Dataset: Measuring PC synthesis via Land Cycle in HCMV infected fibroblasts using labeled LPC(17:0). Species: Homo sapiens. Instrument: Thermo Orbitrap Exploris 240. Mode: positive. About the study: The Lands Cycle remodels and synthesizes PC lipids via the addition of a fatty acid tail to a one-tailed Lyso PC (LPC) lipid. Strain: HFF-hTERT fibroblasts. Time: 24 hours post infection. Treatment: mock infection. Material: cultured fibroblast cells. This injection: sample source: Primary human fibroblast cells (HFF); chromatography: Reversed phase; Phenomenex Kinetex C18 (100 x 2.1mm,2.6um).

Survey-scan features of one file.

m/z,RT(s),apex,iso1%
597.3382,257,8.4e4,-
1237.2127,257,6.8e4,-
385.2738,258,4.6e5,-
999.1743,258,1.7e5,58
547.2601,258,1.5e5,-
548.2749,259,6.6e5,34
313.2737,259,2.5e5,-
341.3050,259,1.3e5,-
312.1828,259,1.1e5,-
571.2599,259,8.5e4,-
321.2401,259,1.4e5,-
581.3087,259,1.0e5,-
566.3217,259,7.7e4,-
373.1628,259,7.4e4,-
221.1172,259,7.3e4,-
277.1798,259,7.2e4,-
621.3008,259,7.2e4,-
1411.3109,260,9.4e4,-
325.1587,260,8.7e4,-
614.2439,260,7.9e4,-
555.2913,260,3.2e5,19
1062.3390,260,3.1e5,-
1407.3595,260,3.0e5,57
596.3349,260,2.2e5,-
1256.3901,260,7.8e4,-
670.4289,260,7.1e4,-
412.1518,260,6.9e4,-
205.1012,260,6.4e4,-
520.3399,261,3.8e5,32
360.3625,261,2.7e5,33
508.3397,261,2.6e5,-
573.3381,261,1.9e5,21
1254.3809,261,1.8e5,-
400.3422,261,1.7e5,-
600.4679,261,9.9e4,-
644.4942,261,6.9e4,-
1105.2843,261,6.8e4,78
323.2557,262,1.1e5,-
233.1325,262,7.9e4,-
632.3923,262,7.4e4,-
372.1594,262,2.1e5,-
229.2355,262,1.6e5,-
598.2515,262,1.4e5,42
299.2581,262,1.1e5,-
253.2526,262,9.0e4,-
572.3347,263,5.0e5,-
311.1794,263,4.2e5,-
390.1701,263,1.9e5,-
577.2730,263,1.0e5,-
327.1744,263,7.1e4,-
532.2936,263,6.6e4,-
314.2771,263,6.3e4,-
553.2731,265,1.6e5,-
576.2698,265,2.6e5,-
678.2547,265,8.9e4,-
389.2688,266,2.4e5,-
554.2878,267,9.3e5,-
413.2683,267,2.4e5,-
574.2517,267,2.2e5,32
556.4417,267,9.5e4,34
388.2929,267,8.3e4,-
509.3432,267,8.0e4,-
809.2195,267,6.3e4,55
552.2696,268,4.5e5,-
711.4080,268,8.3e4,-
1599.4010,269,1.1e5,69
512.4156,269,9.5e4,-
390.2720,269,7.6e4,-
414.2718,269,6.6e4,-
550.2907,270,3.6e5,36
570.3556,270,3.6e5,35
387.2895,270,3.2e5,-
696.4448,270,2.1e5,53
416.2950,270,1.8e5,36
572.2728,270,1.7e5,-
808.2159,270,1.1e5,103
328.3210,270,9.0e4,-
626.4027,270,8.7e4,49
438.3789,270,7.2e4,-
330.3367,270,7.1e4,-
580.3609,270,3.1e5,-
706.4525,270,2.9e5,43
273.0910,270,1.9e5,-
1598.3981,270,9.5e4,-
498.2569,270,8.8e4,-
402.3943,271,1.5e5,37
337.1563,271,1.3e5,-
599.3539,271,7.4e4,-
346.3316,272,7.1e4,-
476.2749,272,2.3e5,-
454.2929,273,3.5e5,29
518.3217,274,6.3e5,30
547.3587,274,3.4e5,-
586.3092,274,8.4e4,-
690.4575,274,7.3e4,-
468.3895,274,7.2e4,-
325.2350,274,6.9e4,-
380.3371,274,6.8e4,-
363.3105,274,6.6e4,-
1367.2853,274,5.4e5,81
833.2054,274,3.0e5,43
580.2922,274,7.2e4,-
426.3578,275,1.5e5,29
504.2697,276,6.3e4,-
648.4236,276,9.8e5,32
546.3555,276,9.7e5,-
339.2894,276,8.9e5,22
524.3348,276,8.8e5,27
608.3924,276,8.3e5,31
828.2499,276,4.9e5,54
594.3766,276,4.9e5,27
363.2894,276,3.9e5,29
1554.3712,276,3.6e5,-
1369.2915,276,2.1e5,32
598.3506,276,1.8e5,-
336.3261,276,1.4e5,27
319.2843,276,1.4e5,-
578.2859,276,1.4e5,-
478.3292,276,1.1e5,-
581.3644,276,1.1e5,-
415.2843,276,9.9e4,-
341.2685,276,8.8e4,-
548.3515,276,8.6e4,-
656.4135,276,7.5e4,-
506.3143,276,7.2e4,-
578.4372,276,6.5e4,-
358.3680,277,3.2e5,32
606.3766,277,2.5e5,-
343.2115,277,2.4e5,-
365.1936,277,1.5e5,-
586.2430,277,1.3e5,-
556.3036,277,4.3e5,37
281.2475,277,1.2e5,-
602.3386,277,1.1e5,-
482.2879,277,9.8e4,-
904.2371,277,9.2e4,115
424.3634,277,7.2e4,-
285.2424,277,7.2e4,-
444.3319,278,1.6e5,30
251.0468,278,9.8e4,-
572.4366,278,6.9e4,-
502.3525,278,6.5e4,-
491.3606,279,7.1e4,-
341.3050,279,2.2e5,28
652.4187,279,2.1e5,39
241.0682,279,2.1e5,19
1556.3777,279,1.5e5,45
624.3203,279,1.1e5,-
607.3800,279,8.2e4,-
600.2670,279,7.8e4,-
612.3247,279,7.3e4,-
622.4082,280,4.0e5,-
1560.3319,280,8.4e4,-
583.3242,281,8.0e5,23
882.7262,281,7.6e4,73
1026.2513,281,7.4e4,-
518.2551,281,9.2e4,-
607.4579,281,7.3e4,-
1020.2919,282,2.7e5,-
623.4115,282,1.4e5,-
620.3923,282,4.5e5,34
623.3167,282,3.8e5,-
645.2988,282,1.4e5,-
882.2240,282,1.1e5,-
592.2596,282,9.5e4,-
1559.3259,282,9.2e4,-
525.3642,282,6.5e4,-
242.2479,283,5.8e5,15
1555.3748,283,3.3e5,-
601.3348,283,2.8e5,-
303.2319,283,2.6e5,-
574.3503,283,2.5e5,39
1025.2475,283,1.3e5,-
572.3712,283,1.3e5,44
275.2580,283,8.3e4,-
1021.2954,284,1.6e5,33
1746.4171,284,9.3e4,-
684.4448,284,8.2e4,50
1000.2592,284,6.9e4,98
635.4115,285,1.9e5,-
389.3052,285,1.6e5,-
352.3210,285,1.3e5,23
289.2525,285,8.6e4,-
554.3242,285,8.0e4,-
550.3504,286,8.5e5,29
508.3034,286,6.8e5,-
636.4239,286,4.2e5,39
532.3035,286,4.0e5,29
355.0700,286,1.7e5,-
372.2898,286,1.7e5,28
371.1013,286,1.5e5,-
538.3503,286,9.4e4,-
552.3061,286,1.6e5,40
552.2677,287,2.0e5,29
634.4080,287,5.5e5,-
530.3240,287,4.1e5,34
367.2843,287,3.3e5,26
269.2475,287,1.8e5,21
1212.3336,287,1.1e5,78
385.2926,287,8.3e4,-
219.2107,287,8.2e4,-
624.3873,287,7.4e4,-
509.3070,288,1.8e5,21
237.2213,288,1.4e5,-
325.1588,288,1.1e5,30
570.4574,288,7.8e4,-
365.3051,288,6.4e4,-
430.3892,289,1.2e5,33
314.3418,289,8.1e4,-
574.2882,289,6.9e4,-
549.3744,289,8.6e4,-
710.4606,289,8.3e4,-
511.3589,290,1.3e5,-
646.4080,290,1.1e5,49
978.7466,290,7.0e4,-
526.3144,291,2.7e5,30
506.3244,291,1.6e5,34
1747.4190,291,6.3e4,-
355.2820,291,3.5e5,23
280.2634,291,2.2e5,-
279.2318,291,7.8e4,-
698.4606,292,7.0e5,39
510.3554,292,4.5e5,-
548.3712,292,2.6e5,-
438.2979,292,2.4e5,25
558.3192,292,1.7e5,27
638.4031,292,1.7e5,47
548.2957,292,9.4e4,-
333.3000,292,8.9e4,-
661.4918,293,1.1e5,44
679.4381,293,8.9e4,-
350.3265,293,8.9e4,-
420.3321,293,8.1e4,-
650.4023,293,6.9e4,-
460.2798,294,6.8e4,-
678.4344,294,2.2e5,-
672.4225,295,8.7e4,47
344.3159,296,6.1e5,20
283.2631,296,4.6e5,19
482.3606,296,3.7e5,26
660.4235,296,2.5e5,39
556.3974,296,1.7e5,27
640.4189,296,1.7e5,37
480.3448,296,1.7e5,29
692.4501,296,1.3e5,-
477.2636,296,1.3e5,-
672.5257,296,8.2e4,32
343.1692,297,8.8e4,-
390.3134,297,8.4e4,-
428.3735,298,1.2e5,-
664.4195,299,1.0e5,-
300.2896,299,6.7e4,-
724.4761,299,5.1e5,40
676.4158,299,6.6e4,-
464.3134,300,1.5e5,-
315.1379,300,8.0e4,-
730.4638,300,8.0e4,-
606.4127,300,7.2e4,-
305.2475,301,9.3e5,-
654.4341,301,6.3e5,36
259.2419,301,5.1e5,19
287.2369,301,1.9e5,-
377.2663,301,1.7e5,-
406.3682,301,1.0e5,-
411.3080,301,9.1e4,-
645.4659,301,7.7e4,-
662.4393,301,6.0e5,40
758.5567,301,1.4e5,-
263.2369,301,1.1e5,-
667.4373,301,9.1e4,-
427.3893,301,9.0e4,-
628.4994,301,8.3e4,-
545.3108,301,6.6e4,-
391.3207,302,2.0e5,38
584.4729,302,1.3e5,-
716.4474,302,1.0e5,61
704.4489,302,9.9e4,-
698.4374,302,9.7e4,-
870.2968,302,9.6e4,-
324.3261,302,8.9e4,-
327.2296,302,8.6e4,-
614.4838,302,6.9e4,-
577.3067,302,6.3e4,-
679.4177,303,2.2e5,47
500.3944,303,1.4e5,44
526.4313,303,9.2e4,-
340.2161,303,8.1e4,-
329.2473,303,7.0e4,-
554.3216,303,3.0e5,39
306.2508,303,2.3e5,-
381.2977,303,2.0e5,-
475.2971,303,8.4e4,-
508.3760,304,4.9e5,34
576.3033,304,1.6e5,-
536.3711,304,1.4e5,-
540.4469,304,1.3e5,34
636.4596,304,9.0e4,-
588.3658,304,8.4e4,-
560.5032,304,7.5e4,-
601.4394,304,7.1e4,-
623.4518,304,6.6e4,-
532.3397,305,7.1e5,27
674.4389,305,3.0e5,51
666.4343,305,2.6e5,-
574.3867,305,2.6e5,-
374.3628,305,1.9e5,36
496.4207,305,9.6e4,-
686.4389,305,8.4e4,-
482.4051,305,8.3e4,-
409.3787,305,6.7e4,-
353.3414,305,6.4e4,-
314.3053,306,9.4e4,-
465.3170,306,7.1e4,-
594.3766,306,6.8e4,-
668.4498,306,5.4e5,33
622.4078,306,4.1e5,-
326.3054,306,3.1e5,26
726.4920,306,2.6e5,42
508.3398,306,2.4e5,-
533.5015,306,2.0e5,47
532.4478,306,1.3e5,-
539.5506,306,1.2e5,-
399.3082,306,1.1e5,-
572.4881,306,1.1e5,-
527.2914,306,1.1e5,-
580.3607,306,9.9e4,-
575.3902,306,9.5e4,-
341.2686,306,7.4e4,-
354.3366,307,2.0e5,34
367.3318,307,1.4e5,-
376.3186,307,1.1e5,-
434.3391,307,9.2e4,-
455.4571,307,8.6e4,-
506.3602,308,9.4e4,53
690.4327,308,8.7e4,-
552.3037,308,7.3e4,-
537.4025,308,6.7e4,-
504.3060,308,9.4e5,24
526.2880,308,4.1e5,-
341.3050,308,2.3e5,26
530.3220,308,1.6e5,36
336.3261,308,1.5e5,-
367.3207,308,1.2e5,-
452.3945,308,8.7e4,-
509.3430,308,8.6e4,-
594.2756,308,8.2e4,-
356.3522,308,7.3e4,-
608.3236,308,7.1e4,-
551.3711,308,6.3e4,-
560.3347,309,2.1e5,-
650.4991,309,8.1e4,-
680.4766,309,6.9e4,-
546.3529,310,6.9e5,27
588.2586,310,7.4e4,-
369.2999,310,9.6e5,25
614.5353,310,9.4e5,41
535.3967,310,7.2e5,34
702.4707,310,2.7e5,-
700.4548,310,2.7e5,51
268.2635,310,2.1e5,-
688.4549,310,1.4e5,45
600.5196,310,1.2e5,-
379.2627,310,1.2e5,-
374.3072,310,1.0e5,-
606.4729,310,9.8e4,-
601.5230,310,8.8e4,-
257.2476,310,7.9e4,-
313.2737,311,7.5e5,23
680.4499,311,7.1e5,-
331.2843,311,3.9e5,21
720.4813,311,2.4e5,41
683.4690,311,2.1e5,29
582.3169,311,9.5e4,-
397.3312,311,2.0e5,25
401.2446,311,9.6e4,-
239.2370,311,6.9e4,-
467.3519,312,5.2e5,37
752.5075,312,2.2e5,46
453.3362,312,1.6e5,32
247.2419,312,8.6e4,-
337.2715,312,7.4e4,-
307.2610,312,6.9e4,-
537.5352,312,6.4e4,-
495.3833,313,3.8e5,37
304.2611,313,3.7e5,17
681.4532,313,2.5e5,-
642.5150,313,6.7e4,-
682.4658,314,5.2e5,-
703.4742,314,1.1e5,-
751.5595,314,8.4e4,-
577.1341,314,6.8e4,-
550.3867,316,7.7e5,29
704.4864,316,7.1e5,42
429.0888,316,1.1e5,-
445.1201,316,8.6e4,27
347.3155,316,8.0e4,-
536.3350,316,6.7e4,43
708.4814,316,5.5e5,33
706.4660,316,4.9e5,39
582.2020,316,2.2e5,35
